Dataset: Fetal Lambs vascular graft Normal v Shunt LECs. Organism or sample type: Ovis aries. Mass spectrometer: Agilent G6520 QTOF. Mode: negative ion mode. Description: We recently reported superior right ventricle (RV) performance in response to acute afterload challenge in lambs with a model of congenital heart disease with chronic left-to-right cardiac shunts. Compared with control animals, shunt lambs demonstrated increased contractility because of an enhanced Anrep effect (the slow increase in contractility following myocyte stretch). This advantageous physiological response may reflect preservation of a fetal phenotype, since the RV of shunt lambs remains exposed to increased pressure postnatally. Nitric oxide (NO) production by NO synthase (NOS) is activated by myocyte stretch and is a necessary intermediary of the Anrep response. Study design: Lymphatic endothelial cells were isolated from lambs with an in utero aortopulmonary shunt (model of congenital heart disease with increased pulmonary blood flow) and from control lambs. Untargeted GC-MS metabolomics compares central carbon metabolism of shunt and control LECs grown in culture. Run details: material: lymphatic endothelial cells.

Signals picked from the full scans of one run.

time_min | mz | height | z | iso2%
0.26 | 196.876 | 1.7e3 | - | -
0.31 | 193.029 | 2.1e3 | - | -
0.31 | 284.267 | 1.8e3 | - | -
0.37 | 235.011 | 3.7e3 | - | -
0.57 | 263.034 | 2.9e3 | - | -
0.61 | 248.971 | 1.6e4 | - | -
0.61 | 249.010 | 7.0e3 | - | -
0.62 | 291.199 | 2.1e3 | - | -
0.67 | 227.201 | 1.9e3 | - | -
0.81 | 187.008 | 2.4e3 | - | -
0.82 | 311.167 | 2.0e3 | - | -
0.87 | 235.010 | 4.0e3 | - | -
0.87 | 265.148 | 2.5e3 | 1 | -
0.89 | 192.993 | 2.7e3 | - | -
0.94 | 235.015 | 3.5e3 | - | -
1.01 | 233.045 | 1.8e3 | - | -
1.19 | 291.198 | 1.8e3 | - | -
1.22 | 248.972 | 1.7e4 | - | -
1.24 | 263.035 | 3.4e3 | - | -
1.32 | 235.037 | 2.8e3 | - | -
1.42 | 193.030 | 2.3e3 | - | -
1.52 | 284.267 | 1.7e3 | - | -
1.54 | 305.216 | 2.2e3 | - | -
1.54 | 408.860 | 1.7e3 | - | -
1.56 | 192.881 | 1.8e3 | - | -
1.56 | 203.010 | 1.7e3 | - | -
1.62 | 325.184 | 2.1e3 | - | -
1.66 | 249.015 | 7.3e3 | - | -
1.66 | 336.327 | 4.8e3 | 1 | -
1.66 | 291.200 | 1.9e3 | - | -
1.67 | 242.176 | 2.2e3 | - | -
1.71 | 248.972 | 1.6e4 | 1 | -
1.71 | 227.201 | 1.9e3 | - | -
1.72 | 194.882 | 2.1e3 | - | -
1.76 | 233.044 | 2.0e3 | - | -
1.77 | 235.003 | 5.5e3 | 1 | -
1.84 | 178.977 | 1.9e3 | - | -
1.86 | 232.925 | 2.2e3 | - | -
1.91 | 966.001 | 1.9e5 | - | -
1.91 | 866.006 | 4.9e3 | - | -
1.91 | 122.967 | 2.7e3 | - | -
1.91 | 188.939 | 2.2e3 | - | -
1.92 | 400.794 | 2.0e3 | - | -
1.99 | 433.296 | 2.4e3 | 1 | -
1.99 | 599.526 | 2.1e3 | 1 | -
2.01 | 623.572 | 3.2e3 | 1 | -
2.01 | 426.357 | 2.5e3 | - | -
2.01 | 595.538 | 2.2e3 | - | -
2.01 | 609.554 | 1.8e3 | - | -
2.06 | 591.583 | 2.3e3 | 1 | -
2.06 | 1040.042 | 1.8e3 | - | -
2.07 | 563.550 | 6.1e3 | 1 | 11
2.07 | 59.015 | 6.1e3 | - | -
2.07 | 535.520 | 4.0e3 | 1 | -
2.07 | 396.347 | 2.4e3 | 1 | -
2.09 | 996.010 | 3.0e4 | 1 | -
2.09 | 417.321 | 4.3e3 | 1 | -
2.09 | 915.598 | 3.1e3 | 1 | 26
2.09 | 727.992 | 2.3e3 | - | -
2.09 | 364.356 | 2.0e3 | - | -
2.09 | 410.854 | 2.0e3 | - | -
2.09 | 243.178 | 1.9e3 | - | -
2.11 | 201.024 | 4.1e3 | - | -
2.11 | 417.317 | 4.0e3 | - | -
2.11 | 655.420 | 2.6e3 | 1 | -
2.11 | 199.170 | 2.0e3 | - | -
2.11 | 386.817 | 1.9e3 | - | -
2.11 | 352.851 | 1.8e3 | - | -
2.12 | 223.134 | 1.8e4 | 1 | -
2.12 | 309.297 | 2.4e3 | - | -
2.14 | 157.123 | 1.1e4 | - | -
2.16 | 205.160 | 5.9e3 | 1 | -
2.16 | 364.350 | 2.0e3 | 1 | -
2.17 | 388.808 | 2.1e3 | - | -
2.17 | 386.811 | 1.9e3 | - | -
2.19 | 123.012 | 7.5e3 | - | -
2.19 | 354.852 | 1.8e3 | - | -
2.22 | 308.296 | 7.9e3 | - | -
2.24 | 255.089 | 2.2e3 | - | -
2.27 | 193.025 | 3.1e3 | - | -
2.27 | 1030.011 | 1.7e3 | - | -
2.29 | 980.018 | 3.0e5 | - | -
2.29 | 996.011 | 1.8e4 | 1 | -
2.29 | 221.024 | 9.1e3 | - | -
2.29 | 249.016 | 4.4e3 | - | -
2.29 | 235.022 | 3.3e3 | - | -
2.29 | 727.994 | 2.0e3 | - | -
2.29 | 412.852 | 1.8e3 | - | -
2.31 | 263.035 | 2.2e3 | - | -
2.32 | 410.859 | 2.5e3 | - | -
2.32 | 408.862 | 2.4e3 | - | -
2.36 | 240.969 | 9.3e3 | 1 | 59
2.37 | 201.025 | 1.1e4 | - | -
2.37 | 244.966 | 4.2e3 | - | -
2.37 | 263.039 | 1.9e3 | - | -
2.39 | 300.992 | 5.0e3 | - | -
2.39 | 302.989 | 3.2e3 | - | -
2.41 | 188.940 | 3.5e3 | - | -
2.41 | 304.989 | 2.3e3 | - | -
2.42 | 245.042 | 3.7e3 | - | -
2.44 | 116.961 | 3.3e3 | - | -
2.47 | 136.937 | 3.1e3 | - | -
2.47 | 193.031 | 2.3e3 | - | -
2.47 | 247.047 | 2.0e3 | - | -
2.47 | 188.007 | 1.9e3 | - | -
2.47 | 156.951 | 1.8e3 | - | -
2.47 | 254.903 | 1.8e3 | - | -
2.49 | 202.027 | 2.2e3 | - | -
2.49 | 143.019 | 1.9e3 | - | -
2.49 | 605.998 | 1.8e3 | - | -
2.51 | 172.958 | 1.1e4 | 1 | 17
2.51 | 154.947 | 1.1e4 | - | -
2.51 | 207.064 | 3.9e3 | - | -
2.51 | 173.959 | 1.7e3 | - | -
2.52 | 194.938 | 2.5e3 | - | -
2.56 | 115.076 | 3.2e3 | - | -
2.56 | 278.944 | 3.1e3 | 1 | -
2.56 | 882.996 | 3.0e3 | - | -
2.56 | 194.878 | 3.0e3 | - | -
2.56 | 1008.027 | 1.9e3 | - | -
2.56 | 297.153 | 1.9e3 | - | -
2.56 | 1033.987 | 1.9e3 | - | -
2.57 | 286.979 | 2.0e3 | - | -
2.59 | 168.963 | 2.1e3 | - | -
2.61 | 282.252 | 4.6e3 | - | -
2.61 | 361.013 | 2.4e3 | - | -
2.62 | 284.268 | 2.2e3 | - | -
2.62 | 182.965 | 2.1e3 | - | -
2.62 | 280.945 | 2.0e3 | - | -
2.64 | 311.169 | 5.1e3 | 1 | -
2.64 | 218.923 | 3.4e3 | 1 | 69
2.64 | 855.979 | 3.2e3 | 1 | 36
2.64 | 265.149 | 3.1e3 | - | -
2.66 | 982.992 | 8.4e4 | 1 | 4
2.66 | 966.998 | 7.5e4 | 1 | 3
2.66 | 955.973 | 7.4e4 | 1 | 33
2.66 | 119.036 | 5.7e4 | 1 | -
2.66 | 121.045 | 2.9e4 | - | -
2.66 | 281.248 | 2.2e4 | - | -
2.66 | 279.233 | 1.4e4 | 1 | -
2.66 | 1015.984 | 1.2e4 | 1 | 10
2.66 | 291.199 | 5.0e3 | 1 | -
2.66 | 1031.979 | 4.9e3 | 1 | -
2.66 | 216.925 | 4.1e3 | - | -
2.66 | 319.230 | 3.8e3 | - | -
2.66 | 276.948 | 3.7e3 | - | -
2.66 | 339.199 | 2.5e3 | - | -
2.66 | 171.102 | 2.4e3 | - | -
2.66 | 192.882 | 2.2e3 | - | -
2.66 | 293.189 | 2.2e3 | - | -
2.66 | 129.091 | 2.1e3 | - | -
2.66 | 867.003 | 2.0e3 | - | -
2.66 | 227.949 | 1.9e3 | - | -
2.66 | 297.241 | 1.8e3 | - | -
2.66 | 286.975 | 1.8e3 | - | -
2.66 | 385.109 | 1.8e3 | - | -
2.67 | 151.056 | 2.2e5 | 1 | 1
2.67 | 137.040 | 1.3e4 | - | -
2.67 | 179.049 | 7.3e3 | - | -
2.67 | 305.217 | 5.5e3 | 1 | -
2.67 | 325.185 | 4.7e3 | 1 | -
2.67 | 293.067 | 4.0e3 | 1 | -
2.67 | 201.113 | 3.8e3 | - | -
2.67 | 227.201 | 2.6e3 | - | -
2.67 | 165.036 | 2.6e3 | - | -
2.67 | 295.227 | 2.2e3 | - | -
2.67 | 994.033 | 2.0e3 | - | -
2.67 | 978.978 | 1.8e3 | - | -
2.67 | 287.973 | 1.8e3 | - | -
2.69 | 1072.057 | 7.8e3 | 1 | -
2.69 | 116.928 | 5.0e3 | - | -
2.69 | 245.040 | 3.0e3 | - | -
2.69 | 277.196 | 2.8e3 | - | -
2.69 | 265.146 | 2.5e3 | - | -
2.72 | 235.180 | 9.4e3 | - | -
2.72 | 208.097 | 8.5e3 | - | -
2.72 | 236.180 | 2.4e3 | - | -
2.74 | 233.155 | 7.8e4 | 1 | -
2.79 | 410.854 | 2.0e3 | 1 | 61
2.84 | 284.266 | 1.9e3 | - | -
2.91 | 304.986 | 1.9e3 | - | -
2.91 | 408.857 | 1.8e3 | - | -
2.94 | 193.029 | 2.3e3 | - | -
2.96 | 866.006 | 2.0e3 | - | -
2.97 | 263.036 | 3.0e3 | - | -
2.99 | 194.936 | 2.2e3 | - | -
3.02 | 192.992 | 2.6e3 | - | -
3.06 | 305.216 | 1.9e3 | - | -
3.06 | 187.008 | 1.8e3 | - | -
3.06 | 202.986 | 1.8e3 | - | -
3.07 | 408.860 | 1.7e3 | - | -
3.12 | 235.010 | 4.0e3 | - | -
3.19 | 254.901 | 2.0e3 | - | -
3.19 | 247.048 | 1.8e3 | - | -
3.22 | 245.041 | 3.6e3 | - | -
3.26 | 235.008 | 4.2e3 | - | -
3.32 | 351.224 | 2.0e3 | - | -
3.36 | 421.226 | 1.9e4 | 1 | 9
3.39 | 193.031 | 2.1e3 | - | -
3.41 | 307.197 | 2.2e3 | - | -
3.41 | 293.185 | 1.9e3 | - | -
3.49 | 194.881 | 1.8e3 | - | -
3.56 | 293.181 | 3.3e3 | - | -
3.56 | 339.201 | 1.9e3 | - | -
3.61 | 250.145 | 5.1e3 | - | -
3.62 | 339.198 | 2.9e3 | - | -
3.66 | 253.082 | 7.9e3 | 1 | -
3.66 | 265.148 | 4.0e3 | - | -
3.72 | 325.184 | 5.9e3 | 1 | -
3.74 | 235.009 | 5.4e3 | - | -
3.76 | 248.974 | 2.5e4 | - | -
3.77 | 245.042 | 4.1e3 | - | -
3.81 | 311.169 | 4.8e3 | 1 | 12
3.81 | 339.326 | 2.4e3 | - | -
3.82 | 304.988 | 1.7e3 | - | -
3.84 | 187.007 | 2.0e3 | - | -
3.86 | 239.067 | 2.1e3 | - | -
3.91 | 297.152 | 2.1e3 | - | -
3.92 | 311.295 | 7.8e3 | - | -
3.99 | 247.049 | 1.9e3 | - | -
4.01 | 312.299 | 2.2e3 | - | -
4.04 | 235.008 | 4.9e3 | - | -
4.04 | 194.881 | 1.9e3 | - | -
4.06 | 263.036 | 3.1e3 | - | -
4.07 | 221.022 | 9.0e3 | - | -
4.12 | 241.072 | 7.8e3 | - | -
4.12 | 297.275 | 2.4e3 | - | -
4.16 | 379.251 | 4.6e3 | - | -
4.17 | 283.265 | 3.8e5 | - | -
4.17 | 285.270 | 8.8e3 | - | -
4.21 | 263.038 | 2.8e3 | - | -
4.21 | 187.097 | 1.7e3 | - | -
4.24 | 284.268 | 7.3e4 | - | -
4.27 | 269.248 | 9.7e3 | - | -
4.27 | 282.252 | 2.5e3 | - | -
4.27 | 187.008 | 1.7e3 | - | -
4.32 | 247.050 | 2.0e3 | - | -
4.34 | 251.096 | 4.8e3 | - | -
4.34 | 171.101 | 2.4e3 | - | -
4.39 | 270.252 | 2.2e3 | - | -
4.44 | 257.239 | 4.8e3 | 1 | -
4.44 | 305.218 | 1.9e3 | - | -
4.51 | 255.233 | 2.4e5 | 1 | -
4.54 | 297.244 | 2.4e3 | - | -
4.54 | 193.033 | 1.9e3 | - | -
4.54 | 254.902 | 1.9e3 | - | -
4.56 | 241.217 | 6.6e3 | - | -
4.56 | 351.222 | 3.5e3 | - | -
4.62 | 325.188 | 2.0e3 | - | -
4.66 | 235.009 | 4.7e3 | - | -
4.74 | 248.973 | 2.1e4 | - | -
4.74 | 263.037 | 2.9e3 | - | -
4.79 | 228.205 | 3.2e3 | - | -
4.81 | 244.966 | 3.4e3 | - | -
4.84 | 227.202 | 1.9e4 | - | -
4.86 | 187.008 | 1.8e3 | - | -
4.89 | 313.217 | 2.2e4 | - | -
4.91 | 302.987 | 2.3e3 | - | -
4.96 | 314.220 | 5.2e3 | - | -
4.97 | 303.232 | 1.4e4 | - | -
5.02 | 301.216 | 1.0e4 | - | -
5.07 | 304.235 | 3.5e3 | - | -
5.07 | 213.185 | 2.2e3 | 1 | -
5.11 | 302.220 | 2.3e3 | - | -
5.11 | 233.045 | 2.0e3 | - | -
5.14 | 311.188 | 2.1e3 | - | -
5.17 | 299.201 | 2.8e4 | 1 | -
5.19 | 217.003 | 5.4e3 | - | -
5.19 | 235.009 | 5.0e3 | - | -
5.27 | 311.193 | 2.0e3 | - | -
5.32 | 192.993 | 3.9e3 | - | -
5.41 | 248.974 | 2.4e4 | - | -
5.41 | 199.170 | 5.5e3 | 1 | -
5.41 | 325.184 | 1.7e3 | - | -
5.47 | 285.184 | 1.8e3 | - | -
5.97 | 182.965 | 1.8e3 | - | -
6.01 | 122.967 | 1.9e3 | - | -
6.04 | 235.007 | 5.7e3 | - | -
6.11 | 187.008 | 1.9e3 | - | -
6.22 | 202.987 | 1.8e3 | - | -
6.27 | 193.030 | 2.4e3 | - | -
6.61 | 171.138 | 4.2e3 | - | -
6.67 | 135.971 | 1.9e3 | - | -
6.71 | 202.987 | 1.9e3 | - | -
6.72 | 325.185 | 2.0e3 | - | -
6.76 | 232.924 | 2.0e3 | - | -
6.86 | 235.004 | 4.9e3 | - | -
7.02 | 235.009 | 4.9e3 | - | -
7.04 | 151.055 | 2.6e3 | - | -
7.07 | 179.014 | 3.9e3 | - | -
7.09 | 311.169 | 2.1e3 | - | -
7.11 | 248.972 | 1.8e4 | - | -
7.11 | 249.016 | 8.1e3 | - | -
7.12 | 284.267 | 1.8e3 | - | -
7.12 | 305.217 | 1.7e3 | - | -
7.14 | 193.030 | 2.3e3 | - | -
7.17 | 207.009 | 6.9e3 | - | -
7.26 | 300.991 | 4.3e3 | - | -
7.27 | 244.966 | 3.8e3 | - | -
7.29 | 235.012 | 4.2e3 | - | -
7.31 | 265.148 | 2.6e3 | 1 | -
7.34 | 143.107 | 5.9e3 | 1 | -
7.37 | 325.184 | 2.1e3 | - | -
7.39 | 175.043 | 1.6e4 | - | -
7.39 | 235.010 | 4.5e3 | - | -
7.42 | 242.967 | 5.6e3 | - | -
7.42 | 188.938 | 2.0e3 | - | -
7.44 | 194.886 | 1.7e3 | - | -
7.46 | 207.068 | 8.1e3 | - | -
7.46 | 233.045 | 2.0e3 | - | -
7.47 | 263.036 | 3.0e3 | - | -
7.47 | 201.113 | 1.8e3 | - | -
7.49 | 176.045 | 2.3e3 | - | -
7.51 | 254.901 | 1.8e3 | - | -
7.51 | 194.883 | 1.8e3 | - | -
7.54 | 305.218 | 1.9e3 | 1 | -
7.54 | 997.013 | 1.7e3 | - | -
7.56 | 256.236 | 2.4e3 | - | -
7.56 | 302.989 | 2.3e3 | - | -
7.57 | 129.092 | 3.0e3 | - | -
7.62 | 291.199 | 1.8e3 | - | -
7.66 | 187.008 | 2.1e3 | - | -
7.71 | 182.964 | 1.7e3 | - | -
7.74 | 194.882 | 1.8e3 | - | -
7.77 | 115.076 | 4.4e3 | - | -
7.77 | 171.102 | 1.8e3 | - | -
7.82 | 193.031 | 2.2e3 | - | -
7.84 | 194.936 | 1.7e3 | - | -
7.86 | 242.176 | 1.4e4 | 1 | 4
7.87 | 199.170 | 1.7e3 | - | -
8.09 | 193.033 | 2.3e3 | - | -
8.29 | 121.030 | 7.1e3 | - | -
8.32 | 254.901 | 1.8e3 | - | -
8.41 | 248.973 | 2.0e4 | - | -
8.56 | 188.940 | 1.9e3 | - | -
8.59 | 179.013 | 3.0e3 | - | -
8.74 | 193.000 | 3.6e3 | - | -
8.74 | 122.968 | 2.0e3 | - | -
8.76 | 256.238 | 1.9e3 | - | -
8.86 | 179.011 | 3.1e3 | - | -
8.87 | 235.006 | 6.9e3 | 1 | -
9.11 | 254.900 | 1.8e3 | - | -
9.16 | 192.994 | 4.6e3 | - | -
9.36 | 192.997 | 4.1e3 | - | -
9.54 | 202.989 | 1.7e3 | - | -
9.69 | 178.976 | 2.3e3 | - | -
9.70 | 207.004 | 4.6e3 | - | -
9.72 | 221.009 | 6.8e3 | - | -
9.72 | 179.012 | 2.7e3 | - | -
9.90 | 188.941 | 2.3e3 | - | -
9.97 | 207.005 | 5.0e3 | - | -
10.19 | 221.015 | 6.5e3 | - | -
10.22 | 437.086 | 2.0e3 | 1 | -
10.32 | 1040.037 | 2.6e3 | - | -
10.34 | 256.236 | 2.3e3 | - | -
10.35 | 193.001 | 3.2e3 | - | -
10.42 | 207.000 | 3.6e3 | - | -
10.44 | 284.267 | 1.8e3 | - | -
10.47 | 282.252 | 1.8e3 | - | -
10.50 | 192.998 | 3.0e3 | - | -
10.54 | 252.902 | 1.7e3 | - | -
10.57 | 256.238 | 1.9e3 | - | -
10.67 | 136.871 | 1.8e3 | - | -
10.79 | 206.996 | 4.3e3 | - | -
10.84 | 282.251 | 1.8e3 | - | -
10.89 | 192.995 | 3.3e3 | - | -
11.02 | 179.010 | 2.0e3 | - | -
11.05 | 206.971 | 3.9e3 | - | -
11.07 | 178.978 | 2.2e3 | - | -
11.15 | 207.005 | 3.8e3 | - | -
11.15 | 192.995 | 3.7e3 | - | -
11.25 | 120.038 | 2.4e3 | - | -
11.32 | 122.967 | 5.9e3 | - | -
11.32 | 134.875 | 1.8e3 | - | -
11.37 | 188.939 | 1.2e4 | - | -
11.39 | 334.895 | 2.0e3 | - | -
11.40 | 400.861 | 1.7e3 | - | -
11.42 | 176.986 | 2.3e3 | - | -
11.44 | 294.902 | 4.4e3 | - | -
11.47 | 162.971 | 1.8e3 | - | -
11.49 | 221.019 | 5.4e3 | - | -
11.52 | 220.989 | 7.1e3 | - | -
11.52 | 116.962 | 3.4e3 | - | -
11.55 | 127.001 | 2.3e3 | - | -
11.60 | 141.016 | 7.5e3 | - | -
11.74 | 228.932 | 3.6e3 | - | -
11.77 | 966.001 | 1.4e5 | - | -
11.85 | 866.005 | 4.3e3 | - | -
11.89 | 207.003 | 3.8e3 | - | -
12.12 | 206.972 | 4.9e3 | - | -
12.35 | 206.972 | 5.0e3 | 1 | -
12.60 | 178.978 | 2.5e3 | - | -
12.62 | 176.986 | 1.7e3 | - | -
12.80 | 176.991 | 1.8e3 | - | -
12.84 | 179.010 | 1.8e3 | - | -
12.89 | 221.019 | 5.3e3 | - | -
12.92 | 220.988 | 7.1e3 | - | -
13.09 | 207.004 | 3.5e3 | - | -
13.09 | 706.994 | 1.8e3 | - | -
13.12 | 192.995 | 3.8e3 | - | -
